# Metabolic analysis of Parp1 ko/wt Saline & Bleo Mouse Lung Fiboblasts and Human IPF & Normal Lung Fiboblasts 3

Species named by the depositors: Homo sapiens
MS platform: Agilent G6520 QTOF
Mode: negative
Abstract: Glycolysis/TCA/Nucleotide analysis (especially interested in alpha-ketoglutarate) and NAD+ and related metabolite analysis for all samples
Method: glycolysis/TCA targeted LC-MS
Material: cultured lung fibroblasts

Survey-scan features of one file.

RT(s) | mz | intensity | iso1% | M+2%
253 | 333.277 | 3.1e3 | - | -
253 | 507.295 | 3.0e3 | - | -
253 | 365.223 | 2.6e3 | - | -
254 | 463.325 | 4.8e3 | - | -
254 | 307.262 | 4.5e3 | 30 | -
255 | 379.249 | 2.7e3 | - | -
255 | 297.276 | 2.6e3 | 26 | -
256 | 331.263 | 2.0e4 | - | -
257 | 327.232 | 6.6e4 | 25 | -
259 | 283.264 | 2.7e5 | 19 | -
259 | 329.247 | 3.6e4 | 25 | -
260 | 363.210 | 3.8e3 | 32 | -
260 | 484.298 | 2.5e3 | - | -
263 | 319.247 | 1.8e3 | - | -
264 | 483.294 | 7.4e3 | - | -
264 | 161.044 | 3.1e3 | - | -
264 | 340.210 | 2.3e3 | - | -
265 | 306.250 | 5.4e3 | - | -
265 | 295.263 | 2.6e3 | - | -
266 | 285.269 | 7.1e3 | 11 | -
267 | 461.310 | 2.7e3 | 37 | -
268 | 887.555 | 1.6e4 | - | -
268 | 884.536 | 1.1e4 | - | -
268 | 339.207 | 9.4e3 | - | -
268 | 270.251 | 2.6e3 | - | -
268 | 325.184 | 2.4e3 | - | -
269 | 303.232 | 3.0e5 | 21 | -
269 | 305.245 | 2.6e4 | - | -
269 | 869.552 | 1.4e4 | 58 | -
269 | 131.089 | 1.0e4 | - | -
269 | 341.206 | 3.6e3 | - | -
269 | 872.558 | 2.6e3 | - | -
270 | 281.248 | 1.3e5 | 21 | -
270 | 310.148 | 1.7e4 | - | -
271 | 269.248 | 1.2e4 | - | -
273 | 885.549 | 9.2e4 | 50 | -
273 | 888.559 | 4.4e3 | - | -
274 | 301.216 | 3.1e4 | - | -
274 | 883.533 | 2.0e4 | - | -
275 | 130.086 | 1.2e5 | - | -
275 | 212.088 | 1.7e3 | - | -
276 | 857.518 | 7.5e3 | - | -
276 | 871.556 | 5.8e3 | - | -
276 | 121.030 | 3.9e3 | - | -
276 | 435.295 | 3.1e3 | - | -
277 | 302.220 | 7.9e3 | - | -
279 | 271.228 | 1.9e3 | - | -
279 | 859.527 | 1.8e3 | 42 | -
281 | 280.235 | 6.9e3 | - | -
281 | 351.219 | 2.3e3 | - | -
282 | 267.232 | 7.6e3 | 21 | -
282 | 843.535 | 2.0e3 | 54 | -
282 | 241.075 | 1.8e3 | - | -
283 | 858.522 | 3.7e3 | - | -
284 | 255.232 | 2.3e5 | 17 | 2
284 | 279.232 | 3.3e4 | - | -
285 | 277.216 | 4.1e3 | - | -
288 | 297.245 | 2.4e3 | - | -
291 | 251.200 | 3.3e3 | - | -
292 | 253.216 | 6.1e4 | 18 | -
292 | 168.066 | 6.7e3 | - | -
293 | 242.219 | 2.8e3 | - | -
296 | 556.275 | 4.2e3 | - | -
296 | 187.006 | 3.2e3 | - | -
296 | 249.184 | 2.8e3 | - | -
297 | 241.216 | 1.2e4 | - | -
298 | 557.285 | 4.0e3 | - | -
298 | 228.204 | 4.0e3 | - | -
299 | 150.050 | 2.2e3 | - | -
299 | 247.040 | 2.1e3 | - | -
299 | 239.200 | 1.7e3 | - | -
301 | 319.227 | 3.8e3 | - | -
302 | 157.035 | 1.7e3 | - | -
303 | 227.201 | 2.3e4 | - | -
303 | 555.271 | 1.2e4 | - | -
304 | 507.271 | 3.3e3 | - | -
306 | 509.286 | 1.0e4 | - | -
308 | 225.185 | 2.0e3 | - | -
308 | 533.284 | 1.9e3 | - | -
310 | 510.290 | 3.2e3 | - | -
311 | 531.271 | 4.9e3 | 28 | -
312 | 157.036 | 1.8e3 | - | -
314 | 353.048 | 5.3e3 | - | -
315 | 285.100 | 2.3e3 | - | -
316 | 243.062 | 5.3e3 | - | -
318 | 299.204 | 2.1e3 | 30 | -
319 | 482.174 | 4.6e3 | - | -
320 | 299.256 | 2.8e3 | 30 | -
320 | 483.272 | 2.0e3 | - | -
321 | 88.040 | 4.9e3 | - | -
321 | 213.185 | 3.9e3 | - | -
322 | 151.042 | 2.2e3 | - | -
323 | 240.080 | 2.4e3 | - | -
326 | 420.108 | 7.3e3 | - | -
328 | 248.972 | 1.1e4 | - | -
328 | 180.059 | 4.1e3 | - | -
329 | 418.110 | 1.9e4 | - | -
332 | 179.055 | 5.2e4 | - | -
332 | 116.071 | 2.5e4 | - | -
332 | 419.114 | 3.8e3 | - | -
333 | 299.200 | 2.4e3 | - | -
336 | 199.169 | 4.2e3 | 18 | -
336 | 117.074 | 2.0e3 | - | -
337 | 239.076 | 1.9e4 | - | -
340 | 296.134 | 2.1e3 | - | -
343 | 114.055 | 8.7e3 | - | -
354 | 185.154 | 2.0e3 | - | -
367 | 204.084 | 3.1e3 | - | -
369 | 249.030 | 2.8e3 | - | -
369 | 282.083 | 2.0e3 | - | -
370 | 292.071 | 5.1e3 | - | -
372 | 164.071 | 4.6e4 | - | -
372 | 203.082 | 1.9e4 | - | -
376 | 147.044 | 3.3e3 | - | -
378 | 165.074 | 5.2e3 | - | -
378 | 293.175 | 3.0e3 | - | -
383 | 249.033 | 3.4e3 | - | -
385 | 261.057 | 3.1e3 | - | -
387 | 896.015 | 8.4e3 | 20 | -
387 | 807.988 | 2.9e3 | - | -
387 | 881.023 | 2.1e3 | 23 | -
388 | 997.012 | 4.0e4 | - | -
388 | 217.016 | 3.7e3 | - | -
388 | 728.994 | 2.5e3 | - | -
392 | 316.115 | 6.2e3 | 16 | -
392 | 294.069 | 2.4e3 | - | -
393 | 148.043 | 8.2e3 | - | -
399 | 242.079 | 8.0e3 | 15 | -
401 | 171.138 | 3.2e3 | - | -
402 | 292.071 | 6.1e3 | - | -
405 | 249.033 | 3.9e3 | - | -
413 | 247.040 | 6.7e3 | - | -
416 | 199.006 | 2.2e3 | - | -
424 | 241.216 | 1.8e3 | - | -
434 | 130.085 | 2.8e3 | - | -
448 | 157.123 | 8.4e3 | - | -
450 | 135.031 | 9.7e3 | - | -
450 | 130.052 | 3.2e3 | - | -
452 | 249.031 | 3.2e3 | - | -
452 | 227.201 | 1.9e3 | - | -
452 | 171.135 | 1.8e3 | - | -
459 | 175.042 | 1.0e4 | - | -
462 | 261.058 | 3.1e3 | - | -
469 | 207.069 | 7.9e3 | - | -
470 | 172.957 | 2.2e3 | - | -
474 | 193.053 | 1.8e3 | - | -
477 | 143.107 | 3.7e3 | - | -
479 | 129.055 | 2.4e4 | - | -
480 | 165.978 | 5.4e3 | - | -
481 | 1151.705 | 1.8e3 | 67 | -
482 | 599.318 | 2.4e4 | 32 | 8
482 | 498.285 | 1.9e3 | 27 | -
482 | 173.116 | 1.8e3 | - | -
484 | 323.106 | 1.8e4 | 20 | 7
485 | 343.088 | 1.5e4 | 22 | 38
485 | 330.192 | 2.2e3 | - | -
485 | 137.023 | 1.8e3 | - | -
486 | 245.130 | 2.4e3 | - | -
487 | 307.111 | 5.0e4 | 19 | 7
487 | 615.229 | 2.9e3 | 35 | -
488 | 329.189 | 1.1e4 | - | -
488 | 229.134 | 3.7e3 | 20 | -
489 | 619.287 | 8.5e3 | 33 | 12
490 | 597.303 | 4.4e3 | 28 | -
492 | 370.107 | 1.0e4 | 19 | 10
492 | 583.325 | 5.9e3 | 33 | 25
493 | 129.088 | 3.3e3 | - | -
493 | 285.100 | 2.5e3 | - | -
494 | 61.988 | 4.5e3 | - | -
496 | 414.211 | 1.1e4 | 26 | -
496 | 315.193 | 3.1e3 | 29 | -
496 | 388.196 | 1.8e3 | - | -
497 | 351.216 | 2.7e4 | 25 | -
497 | 333.206 | 3.7e3 | 20 | -
497 | 270.207 | 2.2e3 | - | -
497 | 571.288 | 1.8e3 | 43 | -
497 | 822.555 | 1.7e3 | 48 | -
498 | 187.132 | 2.9e3 | - | -
499 | 387.193 | 7.3e3 | - | -
499 | 389.193 | 2.9e3 | 28 | -
499 | 353.229 | 2.2e3 | - | -
499 | 187.060 | 2.1e3 | - | -
500 | 115.039 | 3.4e3 | - | -
501 | 820.543 | 1.8e3 | - | -
502 | 157.085 | 2.0e3 | - | -
502 | 349.201 | 1.8e3 | - | -
503 | 836.542 | 3.1e4 | 47 | -
503 | 834.527 | 2.8e4 | 50 | -
503 | 838.557 | 1.6e4 | 43 | 16
504 | 796.540 | 2.0e3 | 64 | -
507 | 810.527 | 2.9e4 | 51 | -
507 | 812.541 | 1.8e4 | 45 | 14
507 | 808.512 | 4.7e3 | - | -
507 | 165.055 | 2.8e3 | - | -
509 | 171.102 | 3.0e3 | 21 | -
509 | 145.086 | 2.3e3 | - | -
509 | 176.044 | 1.8e3 | - | -
510 | 383.242 | 4.3e3 | 27 | -
510 | 115.075 | 3.8e3 | - | -
510 | 809.516 | 2.2e3 | - | -
513 | 256.235 | 2.5e3 | - | -
514 | 786.527 | 1.8e4 | 49 | -
514 | 784.509 | 2.7e3 | 57 | -
515 | 131.070 | 4.4e3 | 12 | -
515 | 782.497 | 1.8e3 | 51 | -
518 | 788.542 | 1.9e4 | 43 | 14
518 | 371.058 | 2.0e3 | - | -
519 | 760.511 | 1.5e4 | 43 | 17
520 | 774.531 | 1.8e3 | 54 | 34
521 | 758.496 | 2.5e3 | - | -
521 | 824.544 | 1.9e3 | 58 | -
524 | 242.175 | 3.4e4 | 18 | -
525 | 278.151 | 2.5e3 | 27 | -
526 | 206.081 | 3.1e3 | - | -
531 | 215.029 | 2.1e3 | - | -
533 | 192.066 | 2.7e4 | - | -
534 | 448.305 | 3.1e3 | - | -
536 | 267.073 | 7.1e3 | 17 | -
536 | 193.065 | 4.2e3 | 18 | -
536 | 249.033 | 3.2e3 | - | -
538 | 261.057 | 2.2e3 | - | -
540 | 247.040 | 5.6e3 | - | -
540 | 172.097 | 3.5e3 | - | -
541 | 181.069 | 6.1e3 | 12 | -
541 | 215.032 | 1.9e3 | - | -
544 | 180.066 | 5.3e4 | - | -
546 | 176.038 | 9.5e3 | - | -
546 | 181.964 | 2.7e3 | - | -
549 | 228.159 | 2.8e3 | - | -
560 | 521.031 | 5.2e3 | - | -
561 | 121.030 | 4.0e3 | 14 | -
561 | 79.957 | 2.4e3 | - | -
561 | 288.974 | 2.0e3 | - | -
562 | 787.033 | 2.5e3 | - | -
563 | 124.007 | 4.2e5 | 4 | -
563 | 249.021 | 2.8e4 | - | -
563 | 874.090 | 5.3e3 | 30 | -
564 | 499.049 | 1.9e4 | 16 | 23
564 | 749.078 | 8.2e3 | 23 | 34
564 | 624.064 | 5.5e3 | 21 | -
564 | 251.018 | 3.0e3 | - | -
565 | 874.094 | 5.6e3 | 27 | 42
565 | 999.102 | 1.8e3 | 33 | 46
566 | 126.003 | 2.0e4 | - | -
566 | 771.060 | 3.1e3 | 30 | 37
566 | 250.024 | 2.4e3 | - | -
566 | 374.035 | 2.0e3 | - | -
566 | 912.049 | 1.8e3 | 32 | 50
567 | 896.038 | 2.9e3 | - | -
568 | 190.053 | 2.0e3 | - | -
569 | 286.977 | 8.0e3 | - | -
569 | 537.005 | 4.4e3 | - | -
570 | 271.003 | 1.4e4 | 7 | 12
570 | 178.050 | 2.3e3 | - | -
580 | 166.017 | 1.0e4 | - | -
582 | 292.058 | 2.9e3 | - | -
582 | 222.043 | 2.7e3 | - | -
585 | 227.200 | 1.8e3 | 22 | -
587 | 118.050 | 3.1e4 | - | -
589 | 180.062 | 2.1e3 | - | -
590 | 74.025 | 4.6e3 | - | -
593 | 217.004 | 4.2e3 | - | -
595 | 215.027 | 2.6e3 | 15 | -
598 | 896.014 | 5.9e3 | 15 | -
598 | 261.058 | 2.2e3 | - | -
598 | 180.033 | 1.9e3 | - | -
600 | 286.102 | 2.2e3 | - | -
603 | 147.065 | 3.5e3 | - | -
606 | 127.051 | 3.0e4 | - | -
607 | 313.112 | 6.7e3 | 15 | -
607 | 329.086 | 4.4e3 | - | -
607 | 227.065 | 2.9e3 | - | -
610 | 128.036 | 1.1e4 | - | -
611 | 145.061 | 3.6e5 | 7 | -
611 | 203.020 | 9.3e3 | - | -
611 | 218.994 | 3.9e3 | - | -
612 | 205.017 | 3.3e3 | - | -
612 | 109.040 | 2.9e3 | - | -
628 | 249.034 | 3.8e3 | - | -
636 | 217.010 | 3.5e3 | - | -
637 | 328.149 | 2.1e3 | - | -
637 | 959.977 | 2.0e3 | - | -
638 | 691.973 | 1.9e3 | - | -
641 | 247.040 | 1.3e4 | 15 | 43
645 | 261.055 | 3.9e3 | - | -
645 | 270.974 | 2.1e3 | - | -
646 | 154.061 | 3.3e4 | 8 | -
646 | 202.052 | 1.3e4 | - | -
646 | 216.066 | 4.9e3 | - | -
646 | 201.057 | 4.1e3 | - | -
646 | 215.046 | 3.8e3 | - | -
646 | 300.987 | 2.5e3 | - | -
647 | 277.072 | 1.8e3 | - | -
648 | 148.989 | 4.7e3 | - | -
649 | 221.011 | 4.7e4 | 11 | 6
649 | 298.989 | 2.3e4 | 16 | -
649 | 293.032 | 4.7e3 | - | -
649 | 309.081 | 3.2e3 | 20 | -
651 | 131.045 | 1.4e4 | 7 | -
651 | 115.021 | 3.4e3 | - | -
651 | 114.021 | 2.0e3 | - | -
651 | 140.011 | 1.8e3 | - | -
653 | 187.041 | 6.7e4 | 9 | 2
653 | 214.048 | 3.0e4 | - | -
653 | 186.045 | 1.6e4 | - | -
653 | 524.297 | 1.2e4 | 29 | 8
653 | 113.034 | 2.6e3 | - | -
654 | 272.006 | 2.5e3 | - | -
655 | 1010.025 | 4.8e4 | 23 | 5
655 | 171.026 | 3.3e3 | - | -
656 | 201.038 | 3.1e3 | - | -
656 | 89.024 | 2.2e3 | - | -
657 | 146.981 | 2.4e3 | - | -
660 | 137.034 | 2.2e3 | - | -
663 | 181.049 | 3.3e3 | 19 | -
664 | 190.071 | 4.4e3 | 14 | -
665 | 160.061 | 4.2e3 | 14 | -
667 | 249.031 | 2.1e3 | - | -
668 | 189.039 | 3.4e3 | - | -
670 | 322.077 | 2.0e3 | - | -
672 | 254.079 | 6.1e3 | 18 | 35
672 | 146.079 | 3.5e3 | - | -
673 | 218.103 | 8.3e4 | 10 | 2
673 | 88.040 | 1.7e3 | - | -
675 | 437.209 | 1.8e3 | 33 | -
678 | 249.028 | 1.8e3 | - | -
681 | 128.034 | 1.4e5 | 6 | 1
683 | 185.993 | 3.9e3 | - | -
691 | 204.087 | 2.0e3 | - | -
693 | 185.021 | 5.6e3 | - | -
693 | 301.055 | 1.8e3 | - | -
696 | 146.045 | 1.5e4 | - | -
697 | 116.035 | 2.1e3 | - | -
700 | 192.033 | 3.0e3 | - | -
700 | 249.033 | 2.3e3 | - | -
701 | 217.082 | 6.3e3 | - | -
703 | 236.060 | 1.9e3 | - | -
707 | 187.072 | 2.7e4 | 10 | -
710 | 173.056 | 5.0e3 | - | -
712 | 208.030 | 2.2e3 | - | -
720 | 135.029 | 6.5e3 | - | -
724 | 154.944 | 1.8e3 | - | -
726 | 256.235 | 2.1e3 | - | -
737 | 217.003 | 4.9e3 | - | -
740 | 92.927 | 2.0e3 | - | -
753 | 181.008 | 2.2e3 | - | -
755 | 246.981 | 2.4e3 | - | -
756 | 173.104 | 3.5e3 | - | -
757 | 245.042 | 4.5e3 | - | -
758 | 152.938 | 2.0e3 | - | -
759 | 256.236 | 1.9e3 | - | -
762 | 196.054 | 1.9e3 | - | -
763 | 387.023 | 2.6e3 | - | -
764 | 118.969 | 2.3e3 | - | -
765 | 141.016 | 7.4e4 | 6 | -
765 | 305.021 | 5.2e3 | 14 | -
767 | 223.019 | 4.3e3 | - | -
768 | 116.971 | 6.9e3 | - | -
772 | 195.050 | 2.2e4 | - | -
772 | 59.014 | 1.7e4 | - | -
776 | 345.013 | 2.0e3 | - | -
777 | 807.988 | 1.9e3 | - | -
787 | 256.236 | 1.8e3 | - | -
796 | 151.026 | 2.0e3 | - | -
802 | 273.126 | 4.6e3 | - | -
805 | 217.002 | 3.8e3 | 10 | -
808 | 176.983 | 4.1e3 | - | -
815 | 256.235 | 2.2e3 | - | -
831 | 145.061 | 1.8e3 | - | -
835 | 241.011 | 2.2e3 | - | -
836 | 145.097 | 5.5e3 | - | -
847 | 333.057 | 3.5e3 | 15 | -
853 | 154.943 | 2.1e3 | - | -
857 | 287.051 | 4.9e3 | 19 | -
862 | 959.980 | 1.7e3 | - | -
865 | 232.923 | 2.4e3 | - | -
871 | 145.097 | 3.4e3 | - | -
873 | 167.021 | 1.8e3 | - | -
877 | 247.040 | 4.1e3 | 16 | -
878 | 154.011 | 2.9e3 | - | -
878 | 249.032 | 2.0e3 | - | -
880 | 189.988 | 2.9e3 | - | -
881 | 132.029 | 2.3e4 | - | -
884 | 301.064 | 3.6e3 | - | -
890 | 206.001 | 4.5e3 | - | -
890 | 225.985 | 4.4e3 | 8 | 35
891 | 359.043 | 4.4e3 | 15 | -
893 | 146.045 | 2.9e5 | 6 | 1
893 | 315.080 | 2.7e4 | 15 | -
893 | 168.027 | 1.8e4 | 9 | -
893 | 102.056 | 3.0e3 | - | -
894 | 128.034 | 3.1e4 | 8 | -
894 | 204.004 | 1.3e4 | 9 | -
894 | 540.051 | 1.2e4 | 18 | 6
894 | 337.061 | 9.3e3 | 13 | -
894 | 353.035 | 3.8e3 | - | -
894 | 831.132 | 1.7e3 | 47 | -
895 | 662.099 | 5.7e3 | 30 | 8
895 | 331.053 | 4.9e3 | - | -
895 | 720.058 | 2.5e3 | 31 | -
